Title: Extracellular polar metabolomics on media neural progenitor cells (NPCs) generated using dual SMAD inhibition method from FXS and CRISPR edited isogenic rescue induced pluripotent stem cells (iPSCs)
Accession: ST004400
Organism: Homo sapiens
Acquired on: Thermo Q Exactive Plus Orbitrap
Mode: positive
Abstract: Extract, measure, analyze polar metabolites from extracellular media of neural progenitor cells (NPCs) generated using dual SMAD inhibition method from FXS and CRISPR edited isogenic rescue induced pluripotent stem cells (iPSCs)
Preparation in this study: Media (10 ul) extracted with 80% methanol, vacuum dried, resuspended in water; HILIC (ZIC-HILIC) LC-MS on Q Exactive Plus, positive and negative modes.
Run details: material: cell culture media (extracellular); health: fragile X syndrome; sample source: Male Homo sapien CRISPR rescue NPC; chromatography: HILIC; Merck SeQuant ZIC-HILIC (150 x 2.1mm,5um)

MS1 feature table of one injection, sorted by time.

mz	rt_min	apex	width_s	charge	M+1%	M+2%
206.129	11.04	3.0e4	12	-	-	-
74.099	11.06	5.2e4	13	-	-	-
88.078	11.08	6.7e4	7	-	-	-
128.090	11.08	6.1e4	149	-	-	-
180.044	11.08	6.0e4	116	-	-	-
127.050	11.08	4.7e4	20	-	-	-
165.068	11.08	3.7e4	20	-	-	-
222.112	11.11	9.2e4	61	-	-	-
148.087	11.11	5.2e4	113	-	-	-
148.144	11.11	4.3e4	17	-	-	-
236.139	11.11	4.0e4	7	-	-	-
200.139	11.11	3.7e4	19	-	-	-
153.121	11.11	3.6e4	26	-	-	-
174.112	11.11	3.2e4	10	-	-	-
142.134	11.13	7.1e4	88	-	-	-
202.107	11.13	5.2e4	62	-	-	-
202.921	11.13	5.0e4	14	-	-	-
122.060	11.13	4.4e4	13	-	-	-
172.169	11.13	4.3e4	10	-	-	-
160.116	11.13	3.5e4	9	-	-	-
133.079	11.16	5.0e4	121	-	-	-
145.170	11.16	4.7e4	13	-	-	-
137.107	11.16	4.6e4	45	-	-	-
128.107	11.16	4.3e4	39	-	-	-
192.171	11.16	3.7e4	7	-	-	-
164.070	11.16	3.6e4	14	-	-	-
278.995	11.18	5.5e4	80	-	-	-
197.092	11.18	5.3e4	69	-	-	-
140.959	11.18	4.8e4	71	-	-	-
178.072	11.18	3.9e4	7	-	-	-
400.244	11.18	3.6e4	16	-	-	-
196.144	11.18	3.4e4	20	-	-	-
279.101	11.18	3.1e4	16	-	-	-
101.116	11.20	4.4e4	56	-	-	-
177.095	11.20	4.4e4	33	-	-	-
133.101	11.20	4.2e4	17	-	-	-
88.073	11.23	1.1e5	26	-	-	-
383.217	11.23	5.1e4	62	-	-	-
207.017	11.23	4.1e4	43	-	-	-
162.112	11.25	3.2e5	86	-	-	-
140.070	11.25	8.1e4	33	-	-	-
96.958	11.25	7.1e4	84	-	-	-
222.123	11.25	4.9e4	65	-	-	-
208.108	11.25	4.7e4	23	-	-	-
168.149	11.25	4.0e4	19	-	-	-
205.086	11.25	2.9e4	14	-	-	-
189.160	11.28	3.5e5	22	1	13	-
162.929	11.28	5.8e4	45	-	-	-
182.081	11.28	5.6e4	87	-	-	-
179.081	11.28	4.6e4	61	-	-	-
225.144	11.28	4.2e4	23	-	-	-
213.171	11.28	4.2e4	33	-	-	-
300.977	11.28	3.6e4	19	-	-	-
302.168	11.28	3.2e4	13	-	-	-
206.067	11.28	3.1e4	10	-	-	-
236.139	11.30	3.6e4	7	-	-	-
184.097	11.30	3.4e4	17	-	-	-
136.950	11.30	3.3e4	12	-	-	-
365.105	11.33	6.9e4	29	-	-	-
197.008	11.33	6.1e4	81	-	-	-
487.890	11.35	4.0e4	67	-	-	-
83.050	11.37	4.6e4	23	-	-	-
184.144	11.37	4.5e4	49	-	-	-
215.102	11.37	4.3e4	71	-	-	-
130.106	11.37	3.9e4	26	-	-	-
75.094	11.37	3.7e4	12	-	-	-
259.950	11.40	5.5e4	72	-	-	-
215.157	11.40	3.7e4	49	-	-	-
122.096	11.42	4.3e4	62	-	-	-
212.118	11.42	3.7e4	10	-	-	-
133.097	11.45	3.5e5	25	-	-	-
156.042	11.45	2.5e5	108	-	-	-
179.139	11.45	4.4e4	10	-	-	-
269.211	11.45	3.5e4	6	-	-	-
105.106	11.47	9.4e4	64	-	-	-
351.937	11.47	7.9e4	82	-	-	-
122.086	11.47	4.0e4	72	-	-	-
210.133	11.47	3.4e4	17	-	-	-
270.109	11.47	3.4e4	12	-	-	-
117.074	11.47	3.2e4	10	-	-	-
278.903	11.49	7.2e4	80	-	-	-
87.056	11.49	4.8e4	78	-	-	-
475.956	11.49	4.5e4	75	-	-	-
112.039	11.49	4.2e4	12	-	-	-
97.040	11.52	5.5e4	65	-	-	-
178.072	11.52	4.1e4	22	-	-	-
133.133	11.52	3.7e4	29	-	-	-
209.128	11.54	3.9e4	7	-	-	-
178.086	11.54	3.8e4	51	-	-	-
175.108	11.54	3.2e4	23	-	-	-
128.953	11.57	2.8e5	78	-	-	-
91.055	11.57	1.0e5	130	-	-	-
220.925	11.57	7.2e4	90	-	-	-
157.108	11.57	4.5e4	23	-	-	-
118.082	11.59	9.3e4	55	-	-	-
257.113	11.59	3.9e4	25	-	-	-
172.112	11.61	5.2e4	157	-	-	-
117.139	11.61	4.7e4	56	-	-	-
108.081	11.61	3.3e4	19	-	-	-
164.070	11.64	3.8e4	30	-	-	-
172.169	11.64	3.5e4	14	-	-	-
163.144	11.66	4.4e4	17	-	-	-
83.050	11.66	4.3e4	22	-	-	-
266.207	11.66	4.0e4	48	-	-	-
122.060	11.66	3.4e4	23	-	-	-
189.134	11.69	1.8e5	19	-	-	-
168.138	11.69	5.1e4	95	-	-	-
128.107	11.69	4.3e4	30	-	-	-
157.028	11.69	3.6e4	10	-	-	-
179.139	11.69	3.3e4	14	-	-	-
208.108	11.71	3.6e4	16	-	-	-
115.050	11.71	3.5e4	20	-	-	-
164.082	11.71	3.2e4	14	-	-	-
240.180	11.73	3.9e4	23	-	-	-
202.155	11.73	3.8e4	23	-	-	-
161.071	11.73	3.6e4	12	-	-	-
208.165	11.76	5.0e4	62	-	-	-
198.079	11.76	4.7e4	19	-	-	-
191.139	11.76	4.3e4	33	-	-	-
188.092	11.78	6.3e4	154	-	-	-
109.101	11.78	3.2e4	17	-	-	-
150.055	11.78	3.1e4	19	-	-	-
119.040	11.78	3.0e4	14	-	-	-
218.936	11.81	5.0e4	71	-	-	-
123.051	11.81	4.3e4	59	-	-	-
105.066	11.81	3.5e4	9	-	-	-
161.128	11.83	9.3e4	55	-	-	-
140.070	11.83	6.0e4	9	-	-	-
144.927	11.83	4.6e4	49	-	-	-
171.959	11.83	4.1e4	19	-	-	-
374.903	11.83	4.0e4	35	-	-	-
177.095	11.83	3.9e4	17	-	-	-
132.089	11.86	4.5e4	39	-	-	-
118.092	11.86	4.2e4	101	-	-	-
83.086	11.86	4.1e4	71	-	-	-
147.068	11.86	3.9e4	22	-	-	-
452.880	11.88	1.2e5	78	-	-	-
279.101	11.88	3.3e4	6	-	-	-
175.090	11.88	3.3e4	13	-	-	-
122.006	11.90	7.9e4	82	-	-	-
136.950	11.90	4.7e4	29	-	-	-
206.067	11.90	4.6e4	43	-	-	-
131.085	11.93	3.4e5	249	-	-	-
202.921	11.93	5.0e4	51	-	-	-
195.134	11.93	4.4e4	23	-	-	-
278.247	11.93	4.1e4	54	-	-	-
269.211	11.93	4.0e4	49	-	-	-
207.017	11.93	3.8e4	32	-	-	-
192.170	11.93	3.7e4	36	-	-	-
118.082	11.95	8.6e4	55	-	-	-
166.134	11.95	5.1e4	19	-	-	-
178.072	11.95	4.5e4	38	-	-	-
200.092	11.95	4.0e4	16	-	-	-
240.180	11.98	3.9e4	23	-	-	-
365.206	11.98	3.3e4	10	-	-	-
375.937	12.00	8.5e4	78	-	-	-
130.134	12.00	4.2e4	16	-	-	-
117.066	12.00	3.9e4	45	-	-	-
143.048	12.00	3.3e4	19	-	-	-
160.116	12.00	3.1e4	16	-	-	-
192.098	12.00	3.0e4	13	-	-	-
334.961	12.00	2.9e4	12	-	-	-
75.094	12.02	4.0e4	27	-	-	-
137.107	12.05	4.8e4	22	-	-	-
147.149	12.05	3.7e4	9	-	-	-
221.017	12.07	4.7e4	78	-	-	-
130.097	12.07	4.3e4	20	-	-	-
144.927	12.07	4.3e4	7	-	-	-
172.133	12.07	4.3e4	69	-	-	-
172.169	12.10	4.3e4	27	-	-	-
123.060	12.10	4.1e4	19	-	-	-
317.934	12.10	3.6e4	13	-	-	-
100.040	12.10	3.4e4	16	-	-	-
140.070	12.12	6.3e4	40	-	-	-
128.143	12.12	4.7e4	71	-	-	-
150.102	12.12	4.2e4	20	-	-	-
95.086	12.12	4.0e4	32	-	-	-
101.116	12.12	3.5e4	20	-	-	-
161.071	12.12	3.3e4	16	-	-	-
188.129	12.12	3.3e4	13	-	-	-
164.082	12.12	3.0e4	9	-	-	-
215.157	12.14	3.7e4	35	-	-	-
253.147	12.14	3.6e4	20	-	-	-
115.095	12.17	5.6e4	85	-	-	-
127.050	12.17	4.6e4	29	-	-	-
157.028	12.17	4.1e4	30	-	-	-
201.160	12.17	3.3e4	23	-	-	-
335.944	12.19	5.4e4	77	-	-	-
209.092	12.19	4.8e4	38	-	-	-
142.948	12.19	4.1e4	20	-	-	-
112.039	12.19	4.0e4	49	-	-	-
210.133	12.19	3.9e4	12	-	-	-
173.201	12.19	3.4e4	19	-	-	-
167.093	12.19	3.4e4	22	-	-	-
115.050	12.19	3.0e4	10	-	-	-
310.114	12.22	4.6e4	108	-	-	-
279.101	12.22	3.8e4	20	-	-	-
152.107	12.22	3.4e4	9	-	-	-
182.023	12.24	4.9e4	103	-	-	-
203.006	12.24	4.1e4	12	-	-	-
